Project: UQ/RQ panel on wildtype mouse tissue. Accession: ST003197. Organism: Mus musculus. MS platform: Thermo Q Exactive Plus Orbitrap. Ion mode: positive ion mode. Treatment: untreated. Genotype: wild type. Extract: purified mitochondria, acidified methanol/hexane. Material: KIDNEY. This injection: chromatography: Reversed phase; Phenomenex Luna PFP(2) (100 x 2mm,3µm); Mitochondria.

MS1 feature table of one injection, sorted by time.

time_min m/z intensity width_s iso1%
6.80 610.616 5.1e4 14 -
6.85 917.743 4.8e4 7 -
6.86 892.742 1.2e5 8 -
6.86 867.710 6.8e4 5 -
6.86 912.809 5.2e4 12 68
6.87 881.701 1.4e5 7 61
6.87 907.713 1.2e5 8 62
6.87 862.795 6.2e4 7 -
6.90 834.754 1.5e5 7 55
6.90 839.714 1.0e5 7 48
6.90 855.693 5.9e4 6 65
6.91 736.543 5.8e4 79 -
6.92 957.786 4.3e4 10 50
6.92 642.514 4.1e4 78 -
6.93 808.478 6.1e4 23 -
6.94 668.623 4.4e4 23 48
6.94 610.631 4.2e4 7 -
6.94 696.653 3.6e4 16 -
6.95 813.516 4.6e4 30 -
6.96 808.589 6.3e4 8 -
6.96 686.397 5.7e4 22 41
6.96 867.683 3.6e4 5 69
6.96 917.701 3.5e4 5 -
6.97 784.601 3.9e4 7 -
6.97 973.748 3.6e4 20 49
6.98 686.537 3.8e4 113 -
7.00 951.831 6.1e4 10 -
7.00 899.774 3.9e4 7 -
7.02 924.788 6.7e4 2 -
7.02 963.716 6.5e4 11 87
7.03 931.770 1.1e5 13 52
7.03 808.609 7.1e4 20 -
7.03 948.735 4.3e4 18 -
7.03 773.424 4.0e4 30 -
7.04 926.816 1.3e5 26 59
7.07 604.525 4.1e4 7 -
7.09 628.604 8.0e4 9 41
7.13 786.625 3.7e4 8 73
7.15 898.738 6.5e4 18 -
7.15 937.700 5.5e4 24 -
7.19 938.698 4.5e4 23 76
7.23 843.688 1.0e5 11 57
7.24 911.684 5.5e4 12 61
7.25 840.697 6.2e4 20 -
7.25 920.695 3.5e4 20 -
7.26 931.771 7.1e4 22 -
7.26 658.511 3.6e4 25 -
7.27 612.552 7.9e4 10 44
7.32 642.608 3.7e4 25 -
7.33 774.551 5.5e4 46 -
7.33 841.695 4.1e4 19 57
7.33 692.617 3.7e4 19 -
7.34 746.566 3.6e4 43 -
7.35 611.576 6.4e4 20 -
7.35 817.454 5.4e4 50 -
7.35 952.848 4.4e4 11 73
7.35 608.603 4.0e4 9 -
7.35 957.789 3.9e4 15 76
7.36 626.579 3.5e4 18 47
7.41 914.824 8.1e4 11 75
7.41 919.764 7.5e4 9 -
7.42 610.572 1.6e5 28 -
7.42 935.736 5.7e4 10 75
7.42 804.571 4.8e4 36 58
7.42 612.596 4.2e4 13 -
7.42 614.628 4.0e4 42 -
7.42 916.845 3.5e4 11 -
7.43 694.634 7.8e4 25 -
7.43 654.607 7.4e4 25 -
7.43 948.738 4.1e4 20 -
7.43 646.613 3.5e4 25 -
7.44 909.729 1.5e5 10 64
7.44 920.766 4.4e4 6 -
7.49 793.565 5.0e4 26 -
7.52 883.714 1.3e5 10 61
7.52 836.770 9.0e4 8 58
7.52 869.714 6.7e4 10 -
7.52 857.697 5.4e4 8 59
7.52 858.695 4.0e4 10 -
7.53 841.721 7.7e4 9 51
7.53 608.617 5.3e4 17 -
7.54 809.467 7.0e4 28 -
7.54 636.599 5.4e4 13 -
7.54 864.797 4.6e4 13 31
7.56 615.582 6.9e4 28 -
7.56 655.611 3.5e4 25 -
7.57 624.599 3.6e4 27 -
7.57 770.495 3.5e4 8 -
7.58 670.626 6.9e4 25 -
7.58 744.473 3.7e4 22 67
7.59 666.620 1.2e5 32 43
7.59 611.586 5.2e4 20 -
7.59 879.783 3.6e4 4 -
7.59 652.634 3.4e4 23 -
7.60 623.503 6.1e4 22 -
7.60 612.615 5.0e4 7 -
7.60 698.662 3.7e4 12 -
7.62 608.604 3.6e4 8 62
7.68 949.762 1.0e5 10 77
7.68 965.726 6.0e4 15 72
7.71 928.837 1.6e5 9 64
7.72 603.532 1.4e5 12 -
7.72 604.528 5.8e4 11 -
7.73 809.621 3.7e4 6 -
7.76 899.739 1.6e5 17 -
7.78 784.590 3.9e4 108 -
7.78 730.560 3.7e4 35 -
7.80 879.632 6.5e4 18 -
7.81 686.389 5.0e4 75 -
7.82 939.712 4.1e4 27 -
7.96 612.607 5.0e4 33 -
7.96 611.577 4.2e4 5 -
7.97 913.704 4.3e4 19 -
7.98 920.694 3.5e4 5 -
7.99 788.895 4.9e4 59 -
8.01 685.398 9.7e4 1 -
8.01 854.572 4.0e4 32 -
8.02 804.575 4.9e4 19 -
8.03 682.636 7.6e4 22 -
8.03 624.507 3.8e4 3 -
8.04 631.636 4.4e4 39 -
8.05 648.630 7.4e4 33 -
8.05 908.790 4.3e4 5 -
8.05 934.892 3.8e4 23 -
8.05 601.447 3.6e4 23 -
8.06 746.572 4.5e4 49 -
8.06 658.511 3.8e4 83 -
8.06 649.633 3.5e4 29 -
8.07 878.828 4.9e4 5 -
8.07 774.551 4.8e4 8 -
8.08 623.510 7.8e4 24 -
8.08 664.625 7.4e4 21 51
8.08 922.726 4.4e4 18 -
8.09 879.625 8.8e4 16 -
8.09 778.575 4.7e4 82 -
8.09 816.615 3.7e4 48 -
8.09 922.743 3.6e4 3 -
8.10 808.485 1.5e5 21 -
8.10 879.637 9.2e4 3 -
8.10 610.615 5.9e4 9 -
8.10 730.562 3.8e4 3 -
8.10 686.539 3.6e4 14 -
8.11 804.575 5.1e4 1 -
8.11 730.550 3.8e4 3 -
8.13 833.585 4.3e4 101 -
8.13 639.611 1.2e5 22 -
8.14 880.628 6.8e4 38 -
8.14 896.741 5.9e4 2 -
8.16 808.461 1.6e5 3 -
8.16 922.774 4.1e4 3 -
8.16 730.423 4.1e4 23 -
8.16 869.702 5.3e4 14 -
8.16 919.709 4.0e4 10 -
8.17 920.692 3.8e4 17 -
8.18 730.563 3.6e4 3 -
8.18 667.643 1.0e5 32 -
8.18 774.552 4.3e4 4 -
8.19 921.782 6.1e4 1 -
8.19 685.389 1.3e5 18 -
8.19 879.630 9.6e4 18 -
8.19 635.462 4.2e4 262 -
8.19 924.764 3.8e4 8 -
8.19 808.486 1.6e5 10 -
8.19 817.473 4.2e4 1 -
8.20 652.631 4.3e4 28 -
8.20 921.763 6.5e4 1 -
8.20 869.706 4.1e4 4 -
8.20 938.758 3.8e4 9 -
8.22 895.758 1.2e5 13 -
8.22 916.839 6.8e4 12 -
8.22 891.824 7.4e4 11 -
8.22 911.743 1.0e5 13 57
8.22 896.769 7.4e4 8 -
8.22 917.850 4.6e4 12 -
8.22 869.714 4.0e4 3 -
8.22 919.709 3.7e4 1 -
8.24 937.756 5.8e4 12 -
8.24 601.450 3.6e4 8 53
8.26 921.757 5.9e4 1 -
8.26 890.818 1.2e5 12 -
8.26 938.759 4.0e4 5 -
8.26 921.774 5.5e4 1 -
8.26 892.835 3.7e4 13 -
8.27 922.790 4.1e4 6 -
8.28 638.618 4.2e4 8 -
8.29 921.751 5.4e4 2 -
8.30 869.748 5.5e4 3 -
8.30 896.759 6.4e4 2 -
8.32 865.807 4.0e4 9 -
8.32 896.757 6.1e4 3 -
8.32 885.730 5.3e4 13 -
8.33 871.722 4.4e4 2 -
8.33 864.801 6.7e4 12 -
8.33 869.755 6.7e4 6 72
8.35 739.507 3.5e4 70 -
8.35 886.731 3.5e4 10 -
8.36 870.756 4.1e4 7 -
8.38 649.518 5.5e4 38 -
8.39 895.718 9.3e4 14 68
8.39 919.707 4.3e4 10 -
